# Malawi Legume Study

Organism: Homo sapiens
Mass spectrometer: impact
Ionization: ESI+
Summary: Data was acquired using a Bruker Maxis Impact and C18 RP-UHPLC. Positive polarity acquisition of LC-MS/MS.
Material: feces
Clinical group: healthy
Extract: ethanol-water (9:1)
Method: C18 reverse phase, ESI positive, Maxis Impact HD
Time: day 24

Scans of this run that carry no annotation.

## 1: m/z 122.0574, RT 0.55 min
111.5564 6
122.0575 100

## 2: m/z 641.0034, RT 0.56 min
164.0226 17
165.9458 19
174.1254 21
225.9321 26
270.9235 23
286.8565 21
329.9490 20
329.9799 26
377.2260 21
434.9680 19
439.9625 19
488.8820 28
518.0131 29
521.0919 23
538.0049 19
562.0228 30
597.9507 18
601.9554 23
602.0214 100
603.0155 36
621.9857 21
637.9951 30

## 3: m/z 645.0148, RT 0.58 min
175.1183 10
224.9399 11
264.9368 11
293.0629 15
369.1789 13
371.1218 18
511.3419 10
519.9965 12
540.8590 10
560.6183 13
563.0187 11
585.1058 11
592.0407 10
593.0416 10
602.0198 13
603.0372 11
606.7300 14
619.9745 11
641.0172 15
641.4979 28
642.9852 17
645.0233 100

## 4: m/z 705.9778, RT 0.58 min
84.9582 8
163.9691 7
229.0674 7
246.8812 8
337.0491 8
353.9188 8
501.9818 7
510.1140 8
559.9277 10
562.9688 8
578.5938 9
582.0071 19
601.9839 10
602.0254 27
622.0367 18
640.9677 13
643.8127 13
644.0146 100
645.0242 30
657.9720 8
677.9586 8
705.9799 64

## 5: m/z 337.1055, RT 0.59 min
85.1022 7
112.9902 7
137.9680 8
171.9810 9
188.1573 6
237.1325 7
250.9276 5
261.1133 5
263.9387 7
293.9616 6
300.1502 6
304.9678 9
306.1188 9
311.1791 8
337.1072 100

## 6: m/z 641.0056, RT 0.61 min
171.9524 13
220.8966 14
241.9559 11
247.9647 8
248.9044 10
254.9236 9
268.9303 8
281.0543 8
287.9433 8
331.9443 9
339.2206 10
343.9033 8
352.9660 12
372.2735 19
382.9063 8
530.7872 8
540.0306 14
573.4584 8
582.0193 15
596.9871 9
602.0203 48
640.9995 100

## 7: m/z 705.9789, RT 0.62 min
102.9709 6
222.9216 6
250.0898 7
268.9244 7
298.9456 6
384.8776 6
385.2354 9
402.8342 9
417.9609 6
495.9970 6
497.7872 6
583.8100 7
586.7369 6
602.0213 8
603.0403 9
623.0273 6
643.9210 17
644.0155 100
644.9982 18
650.2579 6
685.9830 12
705.9801 75

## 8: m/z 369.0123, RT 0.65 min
97.1008 56
151.0356 72
160.9701 74
190.0499 64
208.0551 59
214.1053 59
217.1944 92
246.9137 69
247.9362 100
265.0538 62
298.9193 67
307.9604 67
321.1704 62
325.2977 97
327.6917 69
334.1030 67
339.2204 95
342.1469 77
349.0027 100
351.6956 64
364.2494 85
367.2561 74

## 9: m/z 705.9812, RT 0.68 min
83.0123 8
84.9621 6
254.9304 5
266.9870 5
301.2023 5
331.9306 5
347.1159 5
433.9808 5
435.9852 7
489.1924 6
506.0612 5
539.0270 6
558.0420 8
582.0035 8
602.0204 25
622.0270 9
641.0135 5
644.0120 100
644.9875 13
645.0173 11
685.9961 7
705.9759 63

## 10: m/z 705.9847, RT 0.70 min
87.0548 7
202.0413 7
232.9352 10
290.9272 6
315.6586 6
390.8688 7
394.0006 7
394.1275 7
396.9801 8
408.9236 7
488.8234 6
498.0053 6
519.9988 7
562.0122 11
602.0194 22
603.0355 10
643.9402 16
644.0092 100
645.0167 24
646.0443 7
653.2626 6
705.9788 62

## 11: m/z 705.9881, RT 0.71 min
84.9589 5
167.9965 4
196.0069 5
284.0545 4
288.0133 4
290.9233 4
315.0409 4
389.9074 4
397.2082 4
464.8942 4
499.2201 4
561.9851 4
582.0252 9
602.0341 13
603.0299 6
621.9980 5
628.9022 4
643.8799 4
643.9398 6
644.0129 100
645.0177 17
705.9797 67

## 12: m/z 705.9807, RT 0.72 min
88.0736 5
89.1057 4
121.9981 4
206.9691 4
242.9388 3
267.9461 4
311.1754 4
353.9672 5
405.3604 3
415.9738 3
520.0176 3
529.1590 4
602.0232 25
622.0292 12
631.7718 4
640.9817 4
644.0100 100
644.9542 6
645.0146 11
685.9726 5
686.9744 6
705.9833 55

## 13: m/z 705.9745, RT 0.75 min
247.9870 4
265.9462 3
287.9470 3
288.9395 5
298.9351 3
309.9507 4
337.0252 3
440.9682 4
518.0003 3
582.0193 12
586.0265 3
602.0234 17
622.0374 9
638.8663 3
641.4933 8
643.9238 5
644.0103 100
645.0192 18
646.0008 5
660.9821 3
679.9872 5
705.9817 60

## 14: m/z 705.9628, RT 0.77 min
89.1057 6
185.9735 7
210.9178 7
246.9207 6
247.9153 6
291.9414 6
311.9642 7
333.9503 6
468.9758 6
518.0007 9
566.3022 9
573.9612 6
583.0167 6
591.9973 6
602.0228 22
621.9523 7
637.9630 6
640.9932 7
643.9265 7
644.0106 100
645.0154 16
646.0126 9

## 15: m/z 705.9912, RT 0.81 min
123.0554 4
185.9593 5
246.9331 6
248.9177 4
265.9398 5
312.9555 5
325.9920 5
339.8403 5
541.9988 7
571.3822 8
577.0036 5
581.9946 10
588.5515 5
602.0216 18
603.0256 9
643.9193 4
644.0079 100
645.0144 9
650.5201 5
669.9299 4
670.1489 4
702.2367 5

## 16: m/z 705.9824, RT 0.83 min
167.0010 4
307.9517 4
385.8713 4
389.0067 4
432.9849 4
455.9829 6
495.4957 5
517.9943 5
536.9359 4
602.0250 24
603.0285 4
610.9285 4
622.0088 11
641.0058 7
643.9302 10
644.0117 100
644.1132 6
645.0204 17
646.0213 6
650.0038 4
698.0286 4
705.9915 35

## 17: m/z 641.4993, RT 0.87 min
186.0174 14
212.2256 20
254.9268 13
297.9918 25
311.1297 15
311.9490 18
359.1517 15
370.9231 13
377.0179 13
396.9755 19
415.9180 14
452.1680 22
475.9785 14
517.9993 18
540.0082 20
541.3120 15
582.0198 40
601.9075 18
602.0220 100
617.9677 15
622.0179 22
641.5038 83

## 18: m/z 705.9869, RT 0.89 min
84.9553 7
86.0959 10
245.9444 7
327.0431 5
348.9491 5
377.1223 6
379.6665 6
414.9739 6
445.8797 6
518.0026 12
549.7384 7
582.0116 10
586.9694 6
589.0996 8
602.0205 32
605.8942 7
635.2527 5
643.8943 7
644.0108 100
645.0049 23
646.0225 6
705.9838 80

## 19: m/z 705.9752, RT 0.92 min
84.9113 4
88.1120 4
173.0169 5
185.9535 5
250.9344 4
393.9719 7
454.5501 4
473.0468 4
524.0140 4
538.6423 4
564.0234 4
602.0291 21
603.0172 5
620.9520 4
621.9910 4
623.0384 8
641.0015 6
644.0106 100
644.9999 6
645.0365 7
685.9818 5
705.9779 47

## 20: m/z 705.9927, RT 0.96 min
84.9550 4
230.9228 4
282.8902 4
311.9438 3
394.9617 4
395.1379 4
398.0460 4
462.8563 5
488.4496 5
518.0010 5
529.0815 5
562.0121 4
582.0220 6
602.0179 18
617.9829 4
622.0266 8
639.9335 4
639.9998 4
644.0080 100
645.0153 11
646.0062 6
702.9419 3

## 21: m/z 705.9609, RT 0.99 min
134.9232 4
152.0698 3
206.9767 4
310.9488 5
311.9506 3
359.7428 3
365.9879 4
369.3595 4
380.0052 3
406.0500 4
412.2157 4
493.8079 4
500.8420 4
519.0051 3
549.1466 4
602.0267 11
637.9727 6
643.9387 12
644.0108 100
645.0127 20
665.9711 6
683.8416 4

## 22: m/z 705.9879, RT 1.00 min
84.9090 5
84.9579 14
89.1052 5
356.9510 7
358.4325 6
455.9892 8
540.0062 6
546.8909 6
567.0157 5
567.4623 5
598.9378 6
602.0164 20
615.9907 5
622.0270 13
640.9937 5
643.9515 11
644.0113 100
645.0179 21
646.0334 8
660.0122 5
685.9811 10
705.9788 71

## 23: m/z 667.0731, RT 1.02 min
243.9533 7
269.9513 7
285.0428 6
287.9471 11
290.9320 10
291.9405 5
329.0109 6
339.2234 6
352.0291 8
396.2969 5
411.9759 6
413.9765 12
475.9870 8
496.9260 6
540.0073 13
582.9683 7
601.9969 5
621.7797 6
621.9277 8
622.0324 100
623.0171 17
637.9596 6

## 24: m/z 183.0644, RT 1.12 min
81.0666 6
97.9667 26
110.0610 4
113.9646 28
114.9637 6
118.9424 6
123.0449 14
123.0865 7
131.9754 15
136.9534 5
137.0607 60
137.1379 7
141.9582 18
159.9718 69
160.9674 6
161.9757 8
163.9505 10
165.0529 100
166.0595 15
168.0203 5
177.9768 13
183.0660 19

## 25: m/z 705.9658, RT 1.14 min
243.7242 5
247.9342 6
249.0103 6
261.9872 6
276.0120 7
347.8513 6
361.8208 5
362.6897 4
398.9970 6
402.0150 5
451.0461 4
495.5974 6
543.8657 4
602.0214 10
603.0305 7
622.0300 7
644.0095 100
644.9285 6
645.0056 18
656.4137 5
666.9892 4
699.1973 5

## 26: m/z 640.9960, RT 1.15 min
125.9892 7
203.9908 7
265.9414 5
274.9207 9
278.0921 5
297.2056 7
328.0001 10
342.9288 5
391.9799 8
393.9768 6
430.8541 6
448.5373 7
496.8915 6
518.0004 10
539.9841 5
542.0074 8
580.8922 6
581.7526 5
582.0103 8
602.0202 33
603.0212 8
640.9994 100

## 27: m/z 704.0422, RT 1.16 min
80.9469 4
178.9954 4
186.9655 4
206.9703 4
219.9020 5
262.8585 5
383.2991 4
394.0152 4
437.9735 4
476.9264 4
510.4099 5
519.9956 8
557.1558 5
582.0165 4
602.0207 10
633.1575 4
641.0157 5
643.9062 6
644.0103 100
645.0167 20
646.0078 4
685.9858 6

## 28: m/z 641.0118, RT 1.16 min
123.0596 6
182.9786 5
247.9269 11
249.0481 5
260.0360 6
263.9573 7
291.9379 8
312.9554 5
324.9518 9
367.9423 6
415.9671 9
440.8094 6
481.0641 6
518.0058 6
538.0132 9
562.0024 13
598.9474 6
602.0195 57
617.9561 6
622.0236 12
638.9816 8
641.0065 100

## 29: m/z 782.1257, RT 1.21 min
86.0726 16
144.0800 100
161.1081 72
162.1102 15
163.1177 10
400.0348 8
414.0202 9
538.3673 9
545.7036 15
602.0373 8
608.3786 10
616.3636 14
618.0911 14
622.0339 49
623.0273 20
624.0487 12
628.4103 8
665.4463 9
702.5246 10
705.9227 10
763.1677 12
780.0141 9

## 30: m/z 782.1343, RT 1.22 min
127.0796 8
144.0798 58
161.1072 100
162.1129 21
223.0252 6
243.9424 5
252.0191 6
293.8155 7
321.9506 6
387.8843 5
403.9608 6
420.1176 6
492.0892 6
535.1119 7
540.0093 6
622.0331 36
627.9499 6
644.0290 11
654.9898 7
704.8934 6
705.9965 8
709.4651 6

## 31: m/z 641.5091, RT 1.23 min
211.9048 9
225.0210 8
238.9783 8
254.9227 8
271.0045 8
311.9377 10
319.2430 9
393.9695 9
395.9532 9
410.0364 8
433.0883 10
518.0041 20
522.0040 9
540.4016 8
542.0214 15
561.9869 8
574.8773 8
582.0209 21
602.0195 100
603.0458 13
632.2947 9
637.9620 8

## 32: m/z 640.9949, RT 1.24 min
120.0884 13
202.9292 7
204.9744 8
227.9318 7
247.9333 8
266.9301 13
268.9852 8
273.6971 8
331.9485 11
348.8810 8
351.9248 9
393.9709 9
455.9723 8
499.4287 7
512.1069 8
562.0128 18
584.0300 10
590.3865 7
601.9085 7
602.0198 100
603.0344 17
619.9796 7

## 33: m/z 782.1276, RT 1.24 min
142.9935 7
144.0813 100
144.1884 6
145.0838 8
159.0542 7
161.1062 74
162.1124 7
190.9323 5
280.9530 5
373.9629 5
426.7066 5
430.5294 5
467.9633 5
492.9422 6
521.2796 5
614.9977 6
622.0381 29
623.0482 8
652.3281 5
720.4976 5
729.9631 8
756.9643 6

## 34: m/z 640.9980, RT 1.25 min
140.1089 5
147.0107 4
159.0668 5
217.9175 4
285.0652 5
307.9969 5
371.9751 6
377.9794 5
391.9846 4
455.9797 5
504.5240 4
517.9966 5
522.7933 5
537.6916 5
557.3571 4
563.7853 5
564.0413 4
582.0154 6
602.0267 48
603.0277 10
617.5576 5
641.0043 100

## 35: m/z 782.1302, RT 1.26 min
90.9759 5
126.0537 5
132.9666 4
136.1587 7
144.0798 100
145.0822 9
161.1063 49
181.0046 5
188.0135 6
198.9537 5
268.8315 6
291.0311 8
329.8746 7
458.9656 5
539.9929 7
576.6501 5
585.4490 7
603.0432 6
622.0279 36
623.0376 10
700.8749 5
706.0114 6

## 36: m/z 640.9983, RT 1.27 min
287.9547 9
309.9496 10
326.1758 8
351.9648 8
373.9534 7
395.0090 7
455.9870 16
492.8853 7
497.0976 8
518.0172 9
538.0196 11
540.0179 11
542.0004 8
562.0093 13
581.9643 7
582.0353 11
584.5095 11
597.9390 7
602.0189 100
602.1753 7
603.0382 7
617.9571 7

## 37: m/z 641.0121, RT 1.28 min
168.0004 4
208.9275 5
228.9138 5
245.9445 5
254.9252 5
271.8689 4
290.0057 6
307.9563 6
348.8900 4
393.9688 5
475.9163 5
518.0060 10
521.9907 5
543.0019 4
562.0075 7
578.0740 5
582.0143 21
602.0220 54
603.0112 5
618.9783 4
630.9987 4
641.0052 100

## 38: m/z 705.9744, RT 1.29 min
131.0046 4
274.9308 5
311.9505 4
334.0380 5
339.0058 4
393.9680 5
394.8520 5
432.4242 4
457.9911 4
459.1742 4
517.6748 5
518.0046 6
602.0114 17
603.0226 5
622.0292 8
643.9441 6
644.0117 100
645.0098 15
645.9807 6
661.5142 4
685.9755 6
705.9847 46

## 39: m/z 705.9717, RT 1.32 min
171.1780 6
204.9760 4
332.9278 4
337.1067 4
391.9856 5
393.9645 4
455.9796 4
497.2121 4
521.9973 4
545.9547 4
565.1046 4
576.0004 6
602.0332 21
622.0348 5
641.0012 5
643.7315 5
644.0123 100
645.0150 14
646.0064 4
677.9866 6
702.0190 4
705.9780 34

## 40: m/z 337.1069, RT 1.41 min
123.0447 10
129.9730 5
177.0080 5
194.9682 4
203.0227 5
248.0302 5
257.0340 8
262.0958 5
275.0420 5
295.2283 5
301.0226 5
309.1778 5
319.2035 6
321.1036 6
330.9633 6
337.1028 100

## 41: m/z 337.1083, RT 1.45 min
111.0426 7
137.0657 12
159.0463 5
188.9146 6
204.9334 5
205.0914 6
206.0111 6
206.1029 6
206.1211 7
211.0920 6
221.0123 6
236.0192 5
261.0031 4
277.0663 7
293.9972 6
297.0031 5
316.9929 5
330.0492 5
335.1517 5
335.2133 4
337.1066 100

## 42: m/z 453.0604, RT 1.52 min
102.9380 8
172.0040 15
190.0455 9
202.0156 20
204.0305 13
210.0418 20
218.0113 10
221.0307 10
224.0566 10
236.0208 10
237.0342 13
238.0379 16
253.0988 9
254.0303 25
256.0515 12
264.0180 18
282.0276 100
282.2706 8
283.0293 22
286.0560 10
346.9723 9
453.0605 50

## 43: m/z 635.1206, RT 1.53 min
174.0200 12
202.0186 14
219.2185 12
238.1642 10
246.0053 15
256.0503 14
264.0146 30
273.0296 9
282.0293 52
300.0323 15
301.0372 8
319.6918 14
427.0803 9
453.0550 100
454.0605 13
456.1161 9
456.5561 10
471.0643 26
472.0748 14
472.5367 8
478.5099 10
480.0107 9

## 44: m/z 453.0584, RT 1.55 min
129.1002 7
140.0703 9
162.0549 6
172.0069 12
190.0497 7
208.0575 8
210.0426 7
211.0412 6
218.0092 6
220.0024 6
220.0298 16
226.0383 6
238.0445 14
246.0116 12
254.0287 9
256.0543 10
264.0172 21
273.0317 9
282.0297 96
292.1187 6
295.2054 6
453.0620 100

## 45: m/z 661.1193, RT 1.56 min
162.0568 10
174.0287 14
202.0169 15
208.0616 20
210.0468 11
238.0399 17
239.0434 13
246.0094 11
256.0545 11
264.0186 52
265.0165 15
273.0239 12
282.0292 88
300.0381 20
368.0603 10
453.0629 100
454.0677 28
455.0653 17
471.0725 56
472.0725 21
473.5463 9
622.0263 11

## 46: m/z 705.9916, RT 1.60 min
331.9402 5
355.2132 6
386.9936 8
393.9706 6
442.5275 7
470.0073 6
471.5150 7
496.9827 5
582.0114 24
593.0692 6
595.0617 6
602.0181 10
602.5035 5
637.9670 5
643.9595 22
644.0134 100
645.0139 17
646.0226 5
656.9396 5
677.9939 5
704.0824 16
705.9888 50

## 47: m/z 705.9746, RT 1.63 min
84.9098 5
203.9677 5
223.9680 5
287.0956 5
331.9578 5
373.8983 5
446.9230 6
453.0638 5
468.4515 7
473.0396 6
477.0247 6
495.8525 7
498.0214 5
527.0104 5
575.5104 5
602.0254 22
618.5797 6
622.0351 7
623.0489 5
644.0119 100
645.0151 11
705.9784 30

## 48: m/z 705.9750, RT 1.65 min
149.0143 5
237.9334 5
268.9812 5
282.0298 6
285.9453 5
393.9873 6
406.9483 8
495.0228 6
518.0103 5
540.0688 5
550.4892 5
574.0392 6
582.0295 8
602.0118 14
603.0208 6
622.0341 9
640.9949 5
643.8964 6
644.0042 100
645.0154 7
646.0113 7
705.9747 43

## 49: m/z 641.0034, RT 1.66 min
190.0947 4
227.0494 4
229.9210 4
232.9201 3
246.9203 5
391.0014 3
410.7902 4
462.0724 4
518.0023 4
541.9935 6
549.8502 4
555.5793 3
562.0059 4
582.0227 4
586.7449 4
587.9926 3
601.6350 3
601.7854 3
602.0233 36
602.2681 3
603.0270 8
641.0048 100

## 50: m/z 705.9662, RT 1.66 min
84.9625 6
86.1006 7
238.0359 6
271.9357 5
284.0253 6
361.0534 6
393.9720 7
410.4100 7
453.4974 6
471.4165 7
528.9727 7
562.0223 6
602.0208 24
603.0347 7
622.0201 7
627.2728 6
630.6247 7
638.2565 6
644.0143 100
644.0930 8
645.0117 25
705.9733 30

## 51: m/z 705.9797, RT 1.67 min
84.9093 4
123.9974 3
232.9176 3
248.9481 4
309.9578 3
351.7177 3
356.9836 3
376.1427 4
510.1817 3
518.0049 4
534.7552 3
577.9417 4
591.0792 4
602.0425 5
622.0333 6
642.0186 5
644.0114 100
645.0106 18
677.9592 3
685.7554 4
686.9695 5
705.9810 41

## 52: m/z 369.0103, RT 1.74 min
109.0928 29
148.1234 27
151.1522 33
152.9883 40
164.9623 37
178.1632 27
212.9824 36
223.9706 31
226.9913 29
247.9326 46
248.9751 30
271.9102 42
313.9432 29
327.9860 26
332.9649 30
339.0062 87
348.9567 30
349.0116 80
350.0051 33
351.0220 40
357.2299 100
358.2659 27

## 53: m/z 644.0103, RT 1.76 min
188.0008 1
215.9017 1
271.9229 1
310.9953 1
330.7564 1
373.9634 2
455.9715 2
482.5464 2
518.0062 3
561.9771 1
582.0234 4
598.9641 1
602.0266 10
602.0892 1
603.0299 3
622.0194 3
640.0188 1
641.0012 21
641.5052 12
641.9960 2
642.4863 2
644.0093 100

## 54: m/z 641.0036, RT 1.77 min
210.9201 7
218.9232 5
230.9274 5
243.9397 6
245.9407 6
259.2147 7
321.7695 5
333.0479 5
455.9964 6
457.9773 7
501.9995 5
518.0031 11
523.0168 10
559.9221 5
582.0162 12
595.1478 5
602.0208 26
617.9707 6
620.9612 10
622.0376 9
637.9799 7
641.0024 100

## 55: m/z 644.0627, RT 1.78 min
145.0132 8
229.9253 8
247.0253 7
276.9315 7
378.9750 9
393.9723 21
455.9857 9
490.8127 7
518.0134 19
520.0134 8
582.0161 8
597.1288 9
601.9760 7
602.0228 54
603.0237 9
617.9681 11
635.9739 8
641.0058 100
641.5164 24
641.7580 12
641.9634 11
641.9991 11

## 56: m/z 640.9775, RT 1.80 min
125.9924 17
191.9750 12
246.0406 15
248.9742 15
269.9865 22
298.9206 12
311.0224 13
330.9501 13
351.1349 15
394.9540 15
475.0376 14
496.8370 13
518.0119 18
540.0115 21
542.0137 19
562.0050 14
582.0220 28
582.5208 15
602.0120 100
603.0289 25
615.2858 13
617.9765 15

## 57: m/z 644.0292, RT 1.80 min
227.9038 9
229.9135 7
243.9397 7
294.9484 9
329.9644 10
334.9380 8
363.1021 7
372.0013 8
373.9664 7
413.3461 8
455.9795 14
462.5305 7
477.9806 6
478.9883 9
518.0001 11
562.0090 7
582.0097 18
602.0255 56
603.0318 20
641.0027 100
641.5110 35
642.0187 7

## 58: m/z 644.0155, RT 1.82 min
182.9820 3
186.9715 2
244.9553 2
299.9807 2
398.9939 2
428.1114 2
455.9911 2
457.9899 2
480.0061 2
517.9457 2
518.0087 2
541.9869 4
562.0078 3
582.0229 6
602.0222 23
619.0769 2
620.7670 2
637.9734 3
641.0015 23
641.5045 8
642.0051 3
644.0090 100

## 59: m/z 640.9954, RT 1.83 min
215.0786 5
254.9138 5
255.0614 6
288.9125 4
328.9463 5
331.9652 5
342.2640 5
435.9709 5
505.0226 5
517.9897 6
519.9879 5
523.7735 4
540.0036 5
551.4299 6
562.0119 7
579.9612 8
599.9613 6
601.9606 6
602.0208 56
622.3042 6
637.9696 8
641.0040 100

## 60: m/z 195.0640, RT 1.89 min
84.9643 29
98.9763 18
134.9384 16
135.0433 100
153.0564 29
157.0489 23
163.0615 42
172.9743 15
178.0309 28
